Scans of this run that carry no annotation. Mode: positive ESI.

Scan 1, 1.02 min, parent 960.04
<pre>
458.88[5]
896.13[5]
956.02[6]
958.00[3]
959.97[100]
</pre>

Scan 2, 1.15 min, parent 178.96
<pre>
70.70[6]
99.49[8]
101.00[100]
102.01[9]
103.00[13]
107.00[6]
108.00[7]
116.01[8]
117.00[6]
117.50[7]
118.00[13]
120.94[7]
134.96[27]
137.50[6]
138.00[9]
139.96[6]
140.01[7]
140.95[6]
141.01[7]
141.51[7]
141.96[6]
146.01[12]
146.53[7]
147.01[6]
148.02[5]
151.02[6]
151.93[6]
157.01[5]
158.95[7]
160.13[5]
162.97[7]
176.97[8]
178.95[6]
179.06[8]
</pre>

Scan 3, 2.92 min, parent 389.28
<pre>
60.98[3]
134.98[5]
136.97[3]
167.04[4]
178.12[3]
201.05[5]
205.08[4]
205.13[100]
206.13[16]
206.18[4]
207.10[3]
207.14[3]
209.08[4]
223.14[4]
230.95[4]
258.92[3]
280.98[3]
304.53[3]
308.00[3]
309.13[3]
316.01[4]
326.99[3]
329.05[4]
329.18[4]
331.87[3]
341.22[3]
345.19[3]
345.94[3]
359.21[4]
365.12[4]
372.92[3]
389.25[22]
</pre>

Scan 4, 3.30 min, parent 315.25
<pre>
107.07[6]
128.02[6]
140.14[8]
145.10[7]
162.95[6]
231.09[6]
235.17[6]
237.15[12]
244.97[6]
246.09[6]
247.15[6]
259.12[7]
260.11[6]
270.03[9]
271.26[7]
275.06[12]
284.15[7]
295.06[8]
298.91[6]
313.11[6]
313.21[21]
315.11[10]
315.18[6]
315.22[100]
315.30[6]
</pre>

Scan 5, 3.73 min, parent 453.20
<pre>
180.96[4]
212.93[4]
220.94[4]
242.08[4]
248.01[4]
250.93[4]
285.17[4]
308.66[4]
309.25[4]
317.91[4]
319.05[6]
357.90[4]
367.93[6]
388.89[3]
394.91[5]
407.85[6]
410.98[4]
424.84[4]
443.04[4]
451.22[3]
453.17[100]
</pre>

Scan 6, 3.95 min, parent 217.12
<pre>
72.72[7]
77.43[7]
116.12[8]
128.93[7]
135.92[7]
136.99[9]
141.00[12]
145.12[10]
150.95[9]
155.99[9]
174.99[19]
177.01[7]
177.04[8]
179.03[9]
182.11[12]
184.09[11]
200.91[9]
201.00[8]
204.05[11]
214.11[10]
215.09[8]
217.10[100]
</pre>

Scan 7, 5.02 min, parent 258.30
<pre>
88.14[7]
97.10[7]
113.10[5]
124.13[5]
127.96[5]
129.05[5]
129.99[5]
139.02[6]
141.11[5]
145.12[6]
155.10[6]
160.14[5]
162.97[5]
173.08[7]
177.19[9]
178.95[7]
196.95[6]
199.97[5]
200.98[5]
217.08[5]
219.60[11]
221.61[7]
224.53[7]
225.18[5]
235.09[5]
236.94[6]
236.96[5]
238.09[6]
239.15[6]
241.95[5]
256.26[6]
256.30[6]
258.10[4]
258.19[5]
258.28[100]
</pre>

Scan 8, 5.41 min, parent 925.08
<pre>
453.95[3]
677.97[3]
790.00[9]
922.01[100]
923.01[18]
</pre>

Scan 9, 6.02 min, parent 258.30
<pre>
70.13[7]
74.19[5]
108.35[5]
109.10[6]
120.99[7]
133.09[7]
135.00[5]
152.12[6]
162.61[7]
162.81[6]
176.98[6]
179.14[5]
198.13[5]
203.10[6]
207.10[6]
212.21[6]
215.07[5]
227.66[7]
232.98[5]
233.60[5]
239.13[5]
240.27[5]
241.27[6]
245.08[5]
248.94[7]
255.34[8]
256.05[6]
256.26[11]
256.30[39]
256.40[6]
258.10[4]
258.18[6]
258.28[100]
</pre>

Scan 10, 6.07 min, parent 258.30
<pre>
82.68[6]
94.33[7]
113.96[6]
127.04[8]
188.17[7]
193.15[6]
193.94[5]
226.15[8]
239.15[5]
240.27[6]
243.09[7]
247.65[7]
248.94[7]
255.95[7]
256.26[11]
256.30[29]
258.10[6]
258.17[4]
258.28[100]
</pre>

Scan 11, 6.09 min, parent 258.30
<pre>
111.08[4]
127.04[6]
134.95[5]
135.11[4]
140.06[5]
153.48[5]
159.14[4]
159.24[4]
160.99[4]
162.98[3]
170.75[3]
170.95[3]
178.99[3]
186.17[4]
203.10[3]
219.10[3]
232.92[7]
239.45[6]
256.27[6]
256.30[19]
258.09[6]
258.28[100]
</pre>

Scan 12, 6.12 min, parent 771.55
<pre>
172.07[6]
175.04[7]
226.95[6]
285.04[5]
294.95[5]
335.13[7]
364.89[7]
369.23[7]
458.85[5]
478.78[5]
495.24[6]
498.89[5]
502.78[5]
540.82[5]
597.78[7]
598.75[7]
634.87[5]
654.80[6]
655.93[6]
676.81[5]
767.53[5]
768.55[5]
771.48[100]
</pre>

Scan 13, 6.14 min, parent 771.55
<pre>
107.97[4]
134.09[3]
158.97[5]
175.03[3]
219.10[5]
292.24[4]
306.97[4]
362.93[5]
375.86[5]
465.72[4]
498.90[5]
542.90[4]
566.91[3]
608.06[4]
632.91[5]
644.80[3]
654.19[4]
728.98[6]
767.54[6]
768.54[3]
771.49[100]
</pre>

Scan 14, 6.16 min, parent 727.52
<pre>
93.73[3]
155.07[3]
169.08[3]
194.12[3]
226.95[4]
270.98[3]
284.96[3]
292.24[5]
294.94[4]
307.16[4]
312.04[3]
355.21[4]
362.92[3]
366.98[3]
383.30[3]
527.30[3]
566.88[3]
574.39[3]
595.39[3]
604.98[3]
606.96[4]
638.83[3]
640.55[3]
641.31[3]
642.30[3]
661.75[4]
662.97[3]
664.80[3]
699.24[3]
699.70[3]
718.34[3]
723.51[5]
724.51[3]
727.15[3]
727.35[3]
727.46[100]
</pre>

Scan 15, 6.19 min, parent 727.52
<pre>
121.06[3]
158.96[3]
226.95[2]
227.97[4]
294.95[2]
313.17[3]
328.20[3]
383.11[3]
448.35[3]
490.80[3]
492.87[3]
503.83[3]
503.92[3]
521.92[3]
572.83[3]
603.73[3]
607.87[2]
617.90[3]
631.81[2]
632.84[2]
634.72[3]
641.34[3]
646.75[2]
657.76[3]
661.45[2]
669.01[2]
679.90[2]
697.68[3]
715.21[3]
720.59[3]
723.51[2]
725.41[2]
727.46[100]
727.65[2]
</pre>

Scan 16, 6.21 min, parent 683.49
<pre>
133.08[2]
165.09[2]
200.10[2]
226.95[2]
227.09[2]
248.21[2]
258.75[1]
265.13[2]
265.19[2]
292.23[2]
332.86[1]
349.92[2]
406.26[2]
414.87[2]
527.91[2]
546.98[2]
557.29[2]
593.89[2]
597.33[2]
598.31[1]
604.86[2]
609.76[2]
613.34[2]
615.01[2]
615.29[2]
615.81[2]
622.39[2]
641.08[2]
643.24[2]
658.00[2]
658.86[1]
679.47[1]
680.47[2]
683.33[2]
683.43[100]
</pre>

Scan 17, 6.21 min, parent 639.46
<pre>
129.99[4]
132.03[4]
199.09[5]
214.11[4]
216.93[4]
226.95[4]
246.10[4]
303.13[3]
318.17[4]
366.20[5]
371.97[4]
405.20[4]
443.85[4]
469.76[5]
483.76[6]
486.66[4]
492.87[5]
506.82[4]
532.79[4]
534.75[3]
553.29[3]
554.31[6]
569.31[4]
636.47[4]
637.40[4]
637.60[5]
639.32[4]
639.41[100]
</pre>

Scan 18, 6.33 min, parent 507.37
<pre>
127.04[3]
170.09[3]
171.06[2]
199.09[3]
200.10[3]
216.09[3]
217.07[5]
232.91[3]
243.12[2]
282.78[3]
288.92[3]
303.94[4]
304.90[3]
329.17[3]
380.18[3]
381.21[4]
388.85[4]
421.22[3]
431.19[3]
435.84[3]
466.76[3]
487.35[3]
493.31[3]
503.08[3]
503.83[3]
505.18[3]
505.33[3]
507.22[3]
507.33[100]
507.76[4]
</pre>

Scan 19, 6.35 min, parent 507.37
<pre>
88.52[2]
155.07[3]
156.99[2]
171.06[2]
201.11[2]
225.01[2]
243.12[3]
266.89[3]
271.16[2]
308.49[3]
317.18[3]
381.20[2]
383.19[2]
399.94[2]
412.06[2]
419.94[2]
422.22[2]
422.28[2]
428.20[2]
429.01[2]
448.82[2]
449.50[2]
464.89[2]
467.05[2]
471.21[3]
484.21[2]
495.26[3]
501.31[2]
505.33[5]
505.39[2]
507.15[2]
507.23[3]
507.33[100]
507.43[3]
507.51[3]
507.61[2]
</pre>

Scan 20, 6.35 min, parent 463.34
<pre>
156.08[7]
177.11[6]
201.18[7]
209.01[7]
216.09[7]
243.15[7]
270.32[8]
324.88[8]
354.88[12]
417.29[7]
460.79[11]
463.30[100]
</pre>

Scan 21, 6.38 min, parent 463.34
<pre>
49.54[5]
55.21[3]
126.53[3]
187.09[3]
197.98[2]
206.18[3]
207.92[3]
209.00[3]
215.10[4]
224.92[3]
226.94[3]
262.92[3]
325.21[4]
327.20[3]
337.16[3]
338.16[3]
352.87[3]
353.98[3]
375.84[3]
377.20[3]
387.82[3]
419.18[3]
420.22[3]
428.00[3]
428.54[4]
433.99[3]
439.56[3]
440.20[3]
443.85[3]
461.23[4]
463.22[2]
463.30[100]
</pre>

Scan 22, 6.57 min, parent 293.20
<pre>
73.67[6]
102.09[8]
114.16[6]
138.17[7]
140.10[6]
149.02[10]
158.11[5]
158.96[6]
159.12[7]
160.13[24]
161.14[6]
162.28[6]
181.05[6]
182.96[6]
214.92[6]
220.17[5]
226.95[7]
239.48[6]
250.17[6]
251.21[9]
257.97[5]
266.91[9]
273.21[10]
276.16[5]
291.14[5]
291.19[8]
293.17[100]
293.25[29]
</pre>

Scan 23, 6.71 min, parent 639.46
<pre>
249.22[9]
289.92[6]
306.90[7]
327.93[7]
429.79[10]
445.09[6]
460.92[6]
527.85[5]
552.84[6]
569.91[6]
597.30[9]
639.31[8]
639.40[100]
</pre>

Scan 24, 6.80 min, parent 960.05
<pre>
308.90[9]
337.13[8]
501.82[7]
552.95[7]
618.84[9]
662.82[8]
674.78[9]
675.81[8]
775.83[8]
794.42[8]
796.34[8]
854.76[8]
857.79[9]
869.00[9]
871.65[8]
883.71[9]
886.69[9]
888.89[9]
890.78[10]
904.37[9]
959.69[9]
959.96[100]
</pre>

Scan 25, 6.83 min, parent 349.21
<pre>
111.70[4]
160.13[4]
215.10[3]
248.13[4]
248.91[4]
271.57[4]
295.27[4]
313.38[3]
318.92[3]
323.91[3]
345.02[4]
347.18[6]
347.26[4]
349.18[100]
</pre>

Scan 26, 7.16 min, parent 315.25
<pre>
97.99[9]
111.82[10]
120.99[7]
158.96[9]
172.96[8]
179.00[13]
189.04[7]
199.08[8]
201.96[8]
206.43[10]
208.14[8]
230.89[7]
242.92[9]
251.15[9]
257.18[9]
263.95[11]
270.08[9]
294.02[7]
309.86[7]
310.21[7]
312.33[8]
313.17[6]
313.21[25]
313.26[9]
315.11[22]
315.17[7]
315.23[100]
315.33[10]
</pre>

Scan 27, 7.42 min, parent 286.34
<pre>
127.87[4]
144.10[5]
146.12[4]
182.14[5]
201.08[5]
220.93[7]
227.86[4]
235.20[5]
243.26[4]
257.24[4]
268.26[4]
268.31[3]
269.27[4]
284.30[4]
284.33[3]
286.11[3]
286.31[100]
</pre>

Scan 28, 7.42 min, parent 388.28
<pre>
121.10[8]
148.11[9]
167.14[8]
176.11[7]
194.11[6]
195.12[11]
212.13[5]
276.12[9]
312.26[6]
371.22[4]
382.87[5]
388.24[100]
388.58[3]
</pre>

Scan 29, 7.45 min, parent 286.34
<pre>
113.06[4]
116.11[4]
133.99[5]
192.81[3]
194.17[4]
194.43[5]
220.94[7]
228.58[3]
238.41[4]
245.91[3]
263.87[4]
284.20[3]
284.30[11]
284.33[7]
286.18[4]
286.24[5]
286.31[100]
286.61[4]
</pre>

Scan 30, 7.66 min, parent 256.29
<pre>
91.24[2]
115.10[2]
120.47[2]
128.11[3]
137.96[2]
139.11[2]
172.17[2]
180.19[2]
181.08[2]
189.09[2]
195.14[2]
195.91[6]
197.91[2]
198.62[2]
203.14[2]
211.21[2]
213.14[3]
213.92[2]
215.22[2]
221.65[2]
224.15[2]
224.60[2]
239.15[4]
241.27[2]
256.26[100]
</pre>

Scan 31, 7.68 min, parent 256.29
<pre>
98.11[3]
111.08[3]
116.10[3]
133.05[3]
135.11[4]
141.96[3]
169.13[3]
175.15[3]
213.92[4]
226.59[4]
241.15[3]
250.95[3]
256.26[100]
</pre>

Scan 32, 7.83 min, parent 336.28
<pre>
95.99[6]
105.00[4]
109.06[4]
135.00[4]
139.11[4]
152.10[5]
182.13[5]
191.05[4]
194.08[4]
195.09[3]
200.95[5]
208.27[4]
209.10[4]
214.93[4]
224.13[51]
225.13[5]
234.11[4]
240.05[4]
268.86[4]
334.12[4]
334.24[4]
336.09[4]
336.16[4]
336.20[4]
336.25[100]
336.38[4]
</pre>

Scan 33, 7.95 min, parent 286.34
<pre>
116.11[3]
118.58[5]
140.10[3]
141.96[4]
163.31[3]
176.99[4]
213.16[3]
268.30[4]
271.20[4]
272.17[3]
284.30[10]
286.31[100]
</pre>

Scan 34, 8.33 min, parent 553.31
<pre>
216.93[5]
226.95[5]
247.21[6]
285.10[5]
291.23[4]
345.81[6]
371.22[4]
413.27[5]
419.18[4]
419.89[5]
430.91[5]
473.29[5]
478.77[5]
495.30[5]
509.25[4]
519.03[6]
533.27[4]
550.82[6]
551.35[27]
551.64[4]
553.25[100]
553.36[13]
</pre>

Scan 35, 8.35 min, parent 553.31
<pre>
117.09[3]
135.08[3]
165.02[3]
203.10[3]
265.95[3]
274.56[2]
281.91[3]
285.12[2]
288.92[3]
332.18[3]
332.94[3]
400.22[2]
418.92[2]
419.16[2]
419.19[4]
420.18[3]
421.26[2]
433.86[3]
459.36[3]
485.79[3]
486.24[3]
498.41[4]
504.25[3]
527.02[3]
527.98[4]
532.13[2]
533.32[3]
550.34[3]
550.39[2]
550.64[2]
551.03[3]
551.35[11]
551.64[2]
553.18[2]
553.25[100]
553.36[3]
</pre>

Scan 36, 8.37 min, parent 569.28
<pre>
173.10[7]
180.10[6]
199.09[6]
200.55[4]
226.96[18]
227.96[5]
243.85[4]
293.99[5]
294.93[5]
297.87[5]
305.18[7]
305.91[4]
325.28[5]
339.02[6]
355.96[5]
362.93[7]
363.92[7]
372.84[5]
405.14[4]
414.82[5]
423.23[4]
430.91[11]
432.19[5]
442.83[4]
528.46[4]
543.79[4]
553.24[4]
560.84[4]
561.15[4]
567.31[3]
567.35[5]
569.07[6]
569.23[100]
569.31[34]
</pre>

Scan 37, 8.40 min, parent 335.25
<pre>
167.04[7]
197.97[7]
218.87[7]
223.10[10]
223.13[7]
254.87[8]
287.19[7]
290.88[6]
305.90[7]
321.32[6]
323.98[8]
333.13[7]
335.17[6]
335.22[100]
</pre>

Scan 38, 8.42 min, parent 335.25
<pre>
133.09[4]
144.07[4]
164.78[4]
208.18[5]
223.10[6]
224.16[6]
236.98[6]
258.86[4]
261.22[6]
309.93[7]
331.21[6]
332.33[4]
333.16[10]
333.28[4]
333.34[5]
335.10[4]
335.14[6]
335.18[6]
335.22[100]
335.52[5]
</pre>

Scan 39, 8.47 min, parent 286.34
<pre>
67.28[6]
83.14[6]
100.96[6]
122.10[5]
132.99[5]
133.10[5]
143.62[8]
145.10[5]
174.03[7]
185.46[5]
211.20[6]
215.05[5]
220.93[4]
268.30[11]
271.22[5]
280.09[8]
284.29[9]
284.32[6]
286.31[100]
</pre>

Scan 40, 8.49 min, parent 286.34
<pre>
45.22[12]
113.13[10]
144.10[9]
163.15[8]
192.19[7]
229.06[7]
230.95[7]
233.12[11]
246.11[7]
268.29[8]
284.29[10]
286.22[8]
286.31[100]
</pre>

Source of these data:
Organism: Cyanobacteria
Acquired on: maXis
Preparation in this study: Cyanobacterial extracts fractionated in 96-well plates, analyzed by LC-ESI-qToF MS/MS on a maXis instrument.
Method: LC-ESI-qToF MS/MS, maXis
Project: Cyanobacteria
